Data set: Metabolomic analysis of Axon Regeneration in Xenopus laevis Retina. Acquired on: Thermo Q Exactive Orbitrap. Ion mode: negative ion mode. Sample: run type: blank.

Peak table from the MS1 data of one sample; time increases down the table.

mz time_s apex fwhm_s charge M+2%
91.0022 8 3.6e8 10 - -
155.8730 8 1.0e7 13 - -
144.9223 11 4.1e5 13 - -
90.9939 11 3.9e5 10 - -
165.9018 11 2.3e5 13 - -
91.0271 11 2.0e5 15 - -
90.9789 13 6.3e5 23 - -
162.9022 16 5.6e5 18 - -
187.9279 16 3.5e5 41 - -
163.9070 16 1.6e5 13 - -
146.9250 16 1.1e5 30 - -
240.9016 16 9.9e4 43 - -
224.8263 16 9.5e4 51 - -
91.0108 19 5.3e5 41 - -
90.9793 19 5.3e5 10 - -
222.8292 19 1.4e5 38 - -
132.9282 19 9.7e4 33 - -
91.0022 21 4.3e8 23 - -
132.8666 24 1.5e7 15 - -
223.7978 24 7.3e6 15 - -
221.7999 24 6.1e6 20 - -
136.8618 24 4.1e6 18 - -
225.7952 24 3.5e6 23 - -
244.8064 24 2.7e6 33 - -
246.8046 24 2.5e6 33 - -
146.9072 24 2.3e6 28 1 43
123.9008 24 2.1e6 25 - -
235.0832 24 1.6e6 226 - -
235.9256 24 1.2e6 38 - -
125.8990 24 9.8e5 25 - -
248.8021 24 7.9e5 33 - -
227.7933 24 7.2e5 28 - -
125.8979 24 5.8e5 28 - -
139.8958 24 5.8e5 23 - -
186.0011 24 5.6e5 38 - -
186.9310 24 4.3e5 41 - -
312.7310 24 3.5e5 15 - -
164.9004 24 3.4e5 20 - -
127.8961 24 3.0e5 25 - -
314.7286 24 2.9e5 13 - -
124.9538 24 2.7e5 48 - -
90.9777 24 2.1e5 25 - -
310.7331 24 2.1e5 18 - -
135.0035 24 1.8e5 30 - -
197.9223 24 1.7e5 38 - -
267.7478 24 1.7e5 20 - -
141.8928 24 1.5e5 43 - -
228.8292 24 1.4e5 25 - -
212.8340 24 1.4e5 18 - -
214.8324 24 1.4e5 13 - -
179.8615 24 1.3e5 96 - -
229.7904 24 1.3e5 41 - -
230.8273 24 1.2e5 20 - -
352.8533 24 1.1e5 51 - -
155.8762 24 1.1e5 36 - -
105.9346 24 1.0e5 43 - -
143.9378 24 9.4e4 46 - -
91.0022 26 4.3e8 10 - -
146.9375 26 6.7e5 23 - -
192.9280 26 5.1e5 30 - -
267.8129 26 3.0e5 41 - -
269.8112 26 2.4e5 33 - -
130.9299 26 2.2e5 28 - -
141.8940 26 2.2e5 38 - -
250.8000 26 1.3e5 38 - -
112.9843 29 1.6e7 33 - -
134.8637 29 6.8e6 25 - -
165.9027 29 4.0e5 13 - -
155.8690 29 9.9e4 30 - -
91.0022 31 4.6e8 13 - -
197.8071 31 1.8e6 33 - -
172.0906 31 4.9e5 20 1 -
138.0185 31 3.6e5 203 - -
260.1402 31 2.3e5 201 - -
236.0865 31 1.8e5 63 - -
201.8209 31 1.6e5 152 - -
209.8331 31 1.5e5 76 - -
200.8710 31 1.3e5 41 - -
264.1351 31 1.3e5 46 - -
172.0870 34 8.2e7 43 - -
218.0928 34 5.5e6 43 - -
186.1028 34 1.7e6 193 - -
160.9750 34 1.5e6 20 - -
121.9118 34 1.4e6 25 - -
138.8589 34 6.9e5 20 - -
259.0008 34 4.1e5 51 - -
167.9000 34 2.5e5 15 - -
102.0183 34 1.8e5 71 - -
266.9887 34 1.5e5 195 - -
199.8229 34 1.2e5 206 - -
173.0046 34 1.1e5 53 - -
91.0022 36 4.1e8 10 1 1
157.8701 36 2.8e6 53 1 -
164.9004 36 3.2e5 23 - -
145.0495 39 8.2e5 23 - -
159.0652 39 2.7e5 185 - -
311.9744 39 1.5e5 84 - -
112.9843 41 1.6e7 20 - -
158.9775 41 1.3e7 33 - -
92.0056 41 1.0e7 28 - -
